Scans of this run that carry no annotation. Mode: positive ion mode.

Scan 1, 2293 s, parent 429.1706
116.0534 / 100, 172.1158 / 71, 57.0707 / 43, 204.0880 / 30, 59.9911 / 22, 224.0744 / 7, 89.0426 / 6, 236.0601 / 6, 209.0508 / 6, 173.1195 / 4
128.1438 / 4, 55.0551 / 3, 130.0688 / 2, 117.0565 / 2

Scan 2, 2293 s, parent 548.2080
148.0760 / 100, 172.1159 / 35, 116.0534 / 29, 183.0353 / 16, 57.0708 / 10, 59.9911 / 5, 179.0397 / 4, 149.0795 / 4, 123.1175 / 3

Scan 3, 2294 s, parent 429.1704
116.0534 / 100, 172.1158 / 76, 57.0708 / 38, 204.0880 / 28, 59.9911 / 21, 224.0742 / 8, 89.0426 / 7, 236.0593 / 5, 209.0506 / 5, 55.0550 / 4
128.1436 / 3, 173.1188 / 3

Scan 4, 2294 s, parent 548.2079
148.0760 / 100, 172.1158 / 33, 116.0533 / 30, 183.0352 / 15, 57.0707 / 10, 59.9911 / 6, 149.0795 / 5, 179.0402 / 4, 151.0451 / 4, 123.1171 / 2

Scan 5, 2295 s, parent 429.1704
116.0534 / 100, 172.1158 / 69, 57.0708 / 39, 204.0880 / 30, 59.9911 / 21, 224.0743 / 8, 89.0427 / 7, 236.0603 / 6, 209.0509 / 5, 128.1437 / 5
55.0551 / 4, 173.1190 / 3, 117.0565 / 2, 130.0691 / 2

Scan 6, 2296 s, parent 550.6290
550.6296 / 100, 148.0760 / 17, 172.1157 / 6, 116.0534 / 4, 149.0795 / 3, 174.1110 / 2, 173.1191 / 1, 183.0354 / 1, 118.0489 / 1, 179.0405 / 1

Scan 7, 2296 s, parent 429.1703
116.0533 / 100, 172.1157 / 75, 57.0707 / 47, 204.0877 / 32, 59.9911 / 18, 224.0732 / 9, 236.0593 / 8, 89.0426 / 7, 209.0512 / 7, 55.0551 / 4
173.1191 / 3, 128.1427 / 2

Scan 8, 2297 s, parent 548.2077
148.0760 / 100, 172.1158 / 32, 116.0533 / 31, 57.0708 / 13, 183.0351 / 11, 151.0453 / 7, 59.9910 / 5, 179.0406 / 3, 149.0795 / 2

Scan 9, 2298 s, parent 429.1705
116.0533 / 100, 172.1158 / 81, 57.0707 / 38, 204.0879 / 33, 59.9911 / 20, 224.0744 / 8, 89.0426 / 7, 236.0600 / 7, 209.0508 / 6, 128.1439 / 4
173.1192 / 3, 55.0551 / 3, 117.0571 / 3, 130.0689 / 2, 205.0908 / 2

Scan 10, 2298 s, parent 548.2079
148.0760 / 100, 172.1158 / 35, 116.0533 / 31, 183.0353 / 14, 57.0708 / 9, 59.9911 / 5, 179.0405 / 5, 149.0794 / 4, 151.0451 / 4, 178.0323 / 2

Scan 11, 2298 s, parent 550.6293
550.6295 / 100, 148.0760 / 17, 172.1158 / 7, 116.0533 / 4, 149.0796 / 3, 174.1114 / 2, 173.1187 / 1, 183.0349 / 1, 118.0490 / 1

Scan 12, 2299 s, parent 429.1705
116.0533 / 100, 172.1158 / 77, 57.0707 / 40, 204.0880 / 30, 59.9911 / 21, 224.0745 / 7, 89.0426 / 7, 209.0507 / 6, 236.0597 / 5, 173.1196 / 4
55.0551 / 4, 128.1434 / 3, 130.0688 / 3, 117.0572 / 3

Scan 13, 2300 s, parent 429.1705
116.0533 / 100, 172.1158 / 83, 57.0707 / 42, 204.0880 / 30, 59.9911 / 23, 224.0742 / 8, 89.0427 / 8, 236.0598 / 6, 209.0502 / 6, 173.1190 / 4
55.0551 / 4, 128.1434 / 3

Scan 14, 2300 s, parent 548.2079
148.0760 / 100, 172.1157 / 35, 116.0533 / 31, 183.0351 / 13, 57.0707 / 10, 59.9911 / 6, 149.0793 / 4, 178.0326 / 4, 179.0406 / 3, 151.0454 / 3
173.1191 / 2

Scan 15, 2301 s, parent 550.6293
550.6295 / 100, 148.0759 / 16, 172.1157 / 6, 116.0534 / 4, 149.0795 / 3, 174.1108 / 2, 183.0351 / 2, 118.0490 / 1, 173.1193 / 1, 179.0404 / 1
185.0307 / 1

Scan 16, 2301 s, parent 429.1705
116.0534 / 100, 172.1158 / 82, 57.0707 / 42, 204.0880 / 33, 59.9911 / 21, 224.0737 / 7, 89.0427 / 7, 209.0517 / 6, 236.0585 / 6, 55.0551 / 5
173.1190 / 4, 130.0689 / 4, 128.1440 / 4

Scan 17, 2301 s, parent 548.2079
148.0759 / 100, 116.0533 / 29, 172.1158 / 27, 183.0351 / 14, 57.0707 / 12, 59.9910 / 8, 151.0451 / 5, 149.0791 / 4, 179.0397 / 2

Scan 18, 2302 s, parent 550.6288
550.6295 / 100, 148.0760 / 17, 172.1158 / 7, 116.0536 / 4, 149.0795 / 4, 174.1115 / 2, 173.1185 / 2, 183.0342 / 1, 118.0494 / 1

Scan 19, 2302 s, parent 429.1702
116.0534 / 100, 172.1158 / 82, 57.0708 / 38, 204.0879 / 34, 59.9911 / 20, 224.0747 / 9, 236.0599 / 6, 89.0425 / 6, 209.0504 / 4, 55.0550 / 4
128.1433 / 3, 173.1184 / 3

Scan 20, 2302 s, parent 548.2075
148.0760 / 100, 172.1158 / 37, 116.0533 / 32, 183.0356 / 9, 57.0708 / 9, 59.9910 / 7, 149.0788 / 6, 179.0400 / 5, 151.0450 / 3

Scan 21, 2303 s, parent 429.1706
116.0534 / 100, 172.1158 / 81, 57.0707 / 40, 204.0880 / 35, 59.9911 / 23, 224.0743 / 8, 89.0426 / 7, 209.0509 / 6, 236.0598 / 6, 173.1193 / 5
128.1439 / 4, 55.0551 / 3, 117.0569 / 3

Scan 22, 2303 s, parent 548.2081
148.0760 / 100, 172.1158 / 31, 116.0534 / 31, 183.0353 / 16, 57.0707 / 11, 59.9911 / 5, 149.0794 / 4, 179.0405 / 4, 151.0455 / 4

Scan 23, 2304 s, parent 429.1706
116.0534 / 100, 172.1158 / 78, 57.0707 / 38, 204.0880 / 30, 59.9911 / 23, 236.0603 / 8, 224.0751 / 7, 89.0426 / 6, 209.0515 / 5, 128.1436 / 4
55.0550 / 3, 98.9847 / 3, 173.1186 / 3, 117.0570 / 3

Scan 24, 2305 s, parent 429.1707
116.0534 / 100, 172.1158 / 81, 57.0708 / 42, 204.0880 / 31, 59.9911 / 19, 89.0425 / 5, 224.0743 / 5, 236.0600 / 5, 209.0511 / 5, 55.0550 / 4

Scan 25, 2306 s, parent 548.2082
148.0760 / 100, 172.1158 / 37, 116.0534 / 35, 183.0353 / 15, 57.0707 / 9, 59.9911 / 6, 151.0451 / 5, 179.0405 / 5, 149.0797 / 4, 178.0325 / 3
123.1171 / 2

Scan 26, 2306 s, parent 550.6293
550.6296 / 100, 148.0760 / 14, 172.1157 / 5, 116.0534 / 3, 149.0794 / 2, 174.1116 / 2, 173.1191 / 1, 183.0354 / 1, 118.0491 / 1

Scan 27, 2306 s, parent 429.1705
116.0534 / 100, 172.1158 / 71, 57.0707 / 41, 204.0880 / 30, 59.9911 / 20, 209.0515 / 7, 89.0427 / 7, 224.0744 / 7, 236.0603 / 5, 173.1185 / 5
55.0551 / 4, 128.1435 / 3, 98.9846 / 3

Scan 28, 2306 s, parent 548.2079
148.0760 / 100, 116.0534 / 32, 172.1158 / 30, 183.0353 / 12, 57.0708 / 11, 59.9910 / 7, 149.0796 / 5, 151.0456 / 4, 179.0406 / 3

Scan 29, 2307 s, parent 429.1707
116.0534 / 100, 172.1158 / 80, 57.0707 / 36, 204.0880 / 35, 59.9911 / 19, 224.0746 / 8, 236.0599 / 8, 89.0425 / 7, 209.0505 / 5, 55.0551 / 4
173.1194 / 3, 128.1437 / 3, 98.9849 / 2, 130.0687 / 2

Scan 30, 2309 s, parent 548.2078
148.0760 / 100, 172.1157 / 34, 116.0534 / 31, 183.0351 / 14, 57.0708 / 10, 59.9910 / 5, 149.0793 / 4, 179.0402 / 4, 151.0449 / 3

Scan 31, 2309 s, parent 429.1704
116.0534 / 100, 172.1158 / 73, 57.0707 / 40, 204.0880 / 34, 59.9911 / 20, 224.0743 / 7, 236.0608 / 6, 89.0427 / 6, 209.0504 / 5, 128.1435 / 3
55.0550 / 3, 173.1188 / 3

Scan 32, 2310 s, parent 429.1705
116.0534 / 100, 172.1158 / 74, 57.0708 / 39, 204.0880 / 31, 59.9911 / 23, 209.0509 / 7, 224.0742 / 6, 236.0603 / 6, 89.0428 / 5, 55.0551 / 5
128.1438 / 4, 173.1195 / 3, 205.0909 / 2, 130.0691 / 2

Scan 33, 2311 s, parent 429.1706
116.0533 / 100, 172.1158 / 81, 57.0707 / 45, 204.0881 / 29, 59.9911 / 21, 224.0741 / 8, 89.0425 / 6, 209.0511 / 5, 236.0594 / 5, 55.0551 / 5
173.1187 / 4, 128.1440 / 3

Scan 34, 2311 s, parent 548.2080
148.0760 / 100, 116.0533 / 46, 172.1158 / 38, 57.0708 / 15, 183.0353 / 14, 59.9910 / 7, 151.0451 / 5, 149.0792 / 4, 179.0402 / 2

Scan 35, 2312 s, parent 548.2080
148.0760 / 100, 172.1158 / 43, 116.0534 / 36, 57.0707 / 13, 183.0352 / 13, 59.9911 / 6, 179.0400 / 4, 149.0794 / 3

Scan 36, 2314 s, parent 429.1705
116.0534 / 100, 172.1158 / 86, 57.0707 / 40, 204.0882 / 29, 59.9911 / 17, 236.0607 / 5, 209.0506 / 4, 89.0426 / 4, 98.9849 / 4, 128.1440 / 3
224.0744 / 3, 83.0552 / 2, 78.9099 / 2

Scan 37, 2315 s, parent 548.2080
148.0760 / 100, 116.0533 / 48, 172.1158 / 45, 183.0353 / 16, 57.0708 / 14, 59.9911 / 8, 149.0797 / 4, 179.0403 / 4, 178.0326 / 2

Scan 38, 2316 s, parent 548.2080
148.0761 / 100, 116.0534 / 41, 172.1159 / 40, 183.0355 / 16, 57.0708 / 14, 59.9911 / 10, 149.0792 / 4, 179.0401 / 3, 123.1173 / 3, 178.0326 / 3

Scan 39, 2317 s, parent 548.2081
148.0760 / 100, 116.0534 / 53, 172.1158 / 42, 57.0707 / 19, 183.0353 / 17, 59.9911 / 10, 149.0797 / 5, 179.0407 / 4, 123.1174 / 3, 151.0452 / 2
178.0323 / 2

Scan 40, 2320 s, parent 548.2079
148.0760 / 100, 116.0533 / 44, 172.1157 / 41, 57.0707 / 20, 183.0354 / 16, 59.9911 / 9, 149.0793 / 5, 123.1173 / 5, 179.0403 / 4

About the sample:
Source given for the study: environmental samples
Sample: method: hydroxyl derivatization
Project: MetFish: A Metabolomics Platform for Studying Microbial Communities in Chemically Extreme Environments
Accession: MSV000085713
